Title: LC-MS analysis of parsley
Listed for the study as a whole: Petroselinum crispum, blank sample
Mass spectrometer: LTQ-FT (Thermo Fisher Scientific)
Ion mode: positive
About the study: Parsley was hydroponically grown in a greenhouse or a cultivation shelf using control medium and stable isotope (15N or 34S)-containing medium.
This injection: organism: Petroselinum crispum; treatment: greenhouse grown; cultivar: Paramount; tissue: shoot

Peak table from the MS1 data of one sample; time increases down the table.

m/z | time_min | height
899.2465 | 42.81 | 3.3e4
613.8799 | 42.81 | 3.2e4
430.3011 | 42.84 | 5.6e4
848.3918 | 42.84 | 5.5e4
581.5462 | 42.84 | 3.5e4
526.1610 | 42.84 | 3.3e4
536.3098 | 42.84 | 3.2e4
649.9604 | 42.84 | 3.2e4
613.8509 | 42.84 | 2.6e4
423.1993 | 42.87 | 1.3e5
581.5601 | 42.87 | 4.9e4
425.0926 | 42.87 | 4.5e4
402.2630 | 42.87 | 4.3e4
564.1925 | 42.87 | 4.2e4
526.1750 | 42.87 | 4.2e4
649.9797 | 42.87 | 4.2e4
612.2499 | 42.87 | 3.8e4
541.3221 | 42.87 | 3.3e4
613.8694 | 42.87 | 3.3e4
1381.1685 | 42.87 | 3.2e4
443.1855 | 42.87 | 3.1e4
1104.9536 | 42.87 | 2.7e4
690.5986 | 42.87 | 2.6e4
653.2819 | 42.90 | 5.7e4
443.1913 | 42.90 | 5.5e4
385.1858 | 42.90 | 3.8e4
934.3918 | 42.90 | 3.1e4
595.2238 | 42.90 | 2.7e4
842.2361 | 42.90 | 2.6e4
581.5706 | 42.93 | 4.6e4
339.1073 | 42.93 | 2.9e4
534.3306 | 42.97 | 1.1e5
471.2621 | 42.97 | 9.5e4
413.1078 | 42.97 | 8.9e4
506.2881 | 42.97 | 8.7e4
390.1759 | 42.97 | 5.1e4
511.2544 | 42.97 | 3.7e4
561.3120 | 43.00 | 4.3e4
581.5812 | 43.00 | 3.3e4
462.2729 | 43.03 | 4.3e4
586.2497 | 43.03 | 3.7e4
599.2681 | 43.03 | 3.1e4
551.1033 | 43.06 | 6.2e4
581.5741 | 43.06 | 3.9e4
896.3755 | 43.06 | 3.7e4
287.1853 | 43.09 | 4.3e4
449.2383 | 43.13 | 9.2e4
460.2752 | 43.13 | 9.0e4
591.3589 | 43.13 | 4.9e4
892.3450 | 43.13 | 4.1e4
946.4860 | 43.13 | 3.7e4
610.3463 | 43.13 | 2.9e4
295.1023 | 43.16 | 4.4e4
549.2416 | 43.16 | 3.8e4
581.5507 | 43.16 | 3.7e4
513.2542 | 43.16 | 3.5e4
942.4551 | 43.16 | 3.2e4
649.9657 | 43.16 | 3.1e4
700.1724 | 43.16 | 2.7e4
566.2808 | 43.19 | 3.1e4
704.2551 | 43.23 | 3.4e4
445.2068 | 43.26 | 3.9e4
283.1540 | 43.26 | 3.7e4
562.2132 | 43.26 | 2.7e4
784.4540 | 43.30 | 6.9e4
526.2496 | 43.33 | 3.9e4
606.2391 | 43.33 | 3.7e4
639.1557 | 43.33 | 3.2e4
692.2452 | 43.33 | 2.8e4
610.2342 | 43.40 | 8.4e4
530.1803 | 43.40 | 4.5e4
827.2246 | 43.40 | 3.0e4
411.1286 | 43.43 | 4.5e4
1000.4386 | 43.43 | 3.1e4
393.1180 | 43.43 | 2.9e4
429.1391 | 43.46 | 1.1e5
649.9817 | 43.46 | 3.8e4
183.0863 | 43.46 | 3.3e4
699.2803 | 43.46 | 2.9e4
1058.4239 | 43.46 | 2.9e4
183.0856 | 43.46 | 2.7e4
404.1552 | 43.49 | 8.4e4
537.3269 | 43.49 | 4.0e4
861.4327 | 43.49 | 3.7e4
341.1382 | 43.49 | 3.1e4
613.8887 | 43.49 | 2.8e4
406.2435 | 43.49 | 2.6e4
643.3174 | 43.53 | 1.1e5
979.2727 | 43.53 | 5.1e4
395.1912 | 43.53 | 4.5e4
412.2177 | 43.53 | 4.0e4
548.3101 | 43.56 | 6.3e4
660.3441 | 43.56 | 4.0e4
695.2488 | 43.58 | 7.9e4
309.1728 | 43.58 | 4.8e4
525.2341 | 43.58 | 3.4e4
736.6435 | 43.58 | 2.8e4
616.2602 | 43.61 | 6.9e4
520.2670 | 43.61 | 6.5e4
526.1869 | 43.61 | 4.8e4
